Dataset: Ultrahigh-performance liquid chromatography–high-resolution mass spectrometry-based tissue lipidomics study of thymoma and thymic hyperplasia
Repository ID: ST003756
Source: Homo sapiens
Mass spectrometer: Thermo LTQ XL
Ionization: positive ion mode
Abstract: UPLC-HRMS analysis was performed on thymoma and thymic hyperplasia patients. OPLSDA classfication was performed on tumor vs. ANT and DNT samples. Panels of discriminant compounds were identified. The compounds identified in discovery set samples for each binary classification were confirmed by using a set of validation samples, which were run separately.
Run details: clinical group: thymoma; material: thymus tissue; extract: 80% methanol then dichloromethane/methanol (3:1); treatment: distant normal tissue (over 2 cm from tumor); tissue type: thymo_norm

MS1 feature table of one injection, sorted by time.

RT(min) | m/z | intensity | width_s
14.81 | 134.987 | 6.7e3 | 49
14.81 | 739.626 | 6.0e3 | 75
14.81 | 116.107 | 5.6e3 | 64
14.81 | 204.123 | 4.5e3 | 7
14.81 | 301.141 | 4.2e3 | 10
14.82 | 815.665 | 2.4e4 | 10
14.82 | 198.085 | 1.7e4 | 12
14.82 | 947.772 | 1.4e4 | 25
14.82 | 974.748 | 1.3e4 | 8
14.82 | 816.734 | 1.0e4 | 10
14.82 | 738.586 | 9.7e3 | 25
14.82 | 1027.933 | 8.7e3 | 8
14.82 | 1047.796 | 8.0e3 | 58
14.82 | 844.676 | 7.6e3 | 8
14.82 | 445.400 | 7.0e3 | 22
14.82 | 794.650 | 6.4e3 | 19
14.82 | 424.301 | 4.7e3 | 84
14.82 | 199.953 | 4.6e3 | 10
14.84 | 837.680 | 3.7e4 | 10
14.84 | 644.595 | 2.5e4 | 6
14.84 | 721.644 | 2.3e4 | 37
14.84 | 667.670 | 1.6e4 | 9
14.84 | 630.617 | 1.3e4 | 15
14.84 | 604.600 | 1.3e4 | 6
14.84 | 928.759 | 9.7e3 | 34
14.84 | 1005.951 | 8.4e3 | 6
14.84 | 828.691 | 7.4e3 | 7
14.84 | 894.695 | 4.6e3 | 7
14.84 | 788.587 | 4.4e3 | 9
14.85 | 885.662 | 1.9e4 | 10
14.85 | 816.666 | 1.2e4 | 5
14.85 | 203.928 | 7.1e3 | 9
14.85 | 899.652 | 6.4e3 | 13
14.85 | 816.756 | 5.9e3 | 7
14.85 | 787.601 | 5.4e3 | 50
14.85 | 823.684 | 4.4e3 | 24
14.85 | 618.459 | 4.4e3 | 21
14.87 | 663.452 | 1.7e4 | 44
14.87 | 198.088 | 1.6e4 | 9
14.87 | 199.956 | 1.2e4 | 20
14.87 | 151.061 | 1.0e4 | 18
14.87 | 1031.966 | 9.7e3 | 14
14.87 | 205.086 | 9.4e3 | 41
14.87 | 429.488 | 6.8e3 | 6
14.87 | 853.652 | 6.1e3 | 16
14.87 | 426.321 | 5.0e3 | 16
14.87 | 172.064 | 4.4e3 | 32
14.89 | 670.610 | 3.3e4 | 13
14.89 | 764.638 | 1.7e4 | 65
14.89 | 1053.950 | 9.7e3 | 10
14.89 | 772.272 | 9.0e3 | 26
14.89 | 815.635 | 8.1e3 | 7
14.89 | 815.789 | 7.8e3 | 8
14.89 | 708.612 | 7.1e3 | 10
14.89 | 133.105 | 6.6e3 | 20
14.89 | 686.583 | 5.9e3 | 13
14.89 | 815.805 | 5.5e3 | 6
14.89 | 956.791 | 5.3e3 | 37
14.89 | 770.650 | 4.3e3 | 41
14.89 | 429.376 | 4.1e3 | 15
14.89 | 829.695 | 4.0e3 | 5
14.90 | 693.686 | 2.1e4 | 15
14.90 | 151.035 | 9.2e3 | 12
14.90 | 925.710 | 7.4e3 | 26
14.90 | 682.596 | 7.3e3 | 12
14.90 | 782.650 | 6.9e3 | 77
14.90 | 820.664 | 6.9e3 | 19
14.90 | 393.290 | 6.3e3 | 28
14.90 | 726.623 | 5.8e3 | 32
14.90 | 846.634 | 4.6e3 | 10
14.90 | 933.715 | 4.2e3 | 12
14.92 | 815.651 | 8.5e3 | 14
14.92 | 273.494 | 6.6e3 | 19
14.92 | 781.673 | 5.6e3 | 31
14.93 | 565.565 | 8.1e3 | 29
14.93 | 287.074 | 6.3e3 | 35
14.93 | 724.607 | 5.4e3 | 21
14.93 | 573.445 | 5.3e3 | 40
14.93 | 237.112 | 5.1e3 | 38
14.93 | 750.623 | 5.0e3 | 46
14.93 | 171.992 | 4.1e3 | 27
14.93 | 907.698 | 4.1e3 | 42
14.95 | 482.953 | 3.7e4 | 7
14.95 | 946.769 | 1.4e4 | 48
14.95 | 656.581 | 1.3e4 | 62
14.95 | 429.485 | 6.6e3 | 15
14.95 | 123.091 | 6.6e3 | 31
14.95 | 951.727 | 5.2e3 | 22
14.95 | 280.264 | 4.9e3 | 12
14.96 | 780.670 | 1.3e4 | 28
14.96 | 662.643 | 8.3e3 | 5
14.96 | 754.654 | 7.0e3 | 34
14.96 | 966.338 | 5.8e3 | 22
14.96 | 816.662 | 5.8e3 | 11
14.96 | 870.694 | 5.3e3 | 10
14.96 | 568.566 | 4.2e3 | 10
14.96 | 194.117 | 4.1e3 | 11
14.98 | 812.696 | 3.2e4 | 7
14.98 | 906.259 | 1.9e4 | 10
14.98 | 802.631 | 1.8e4 | 7
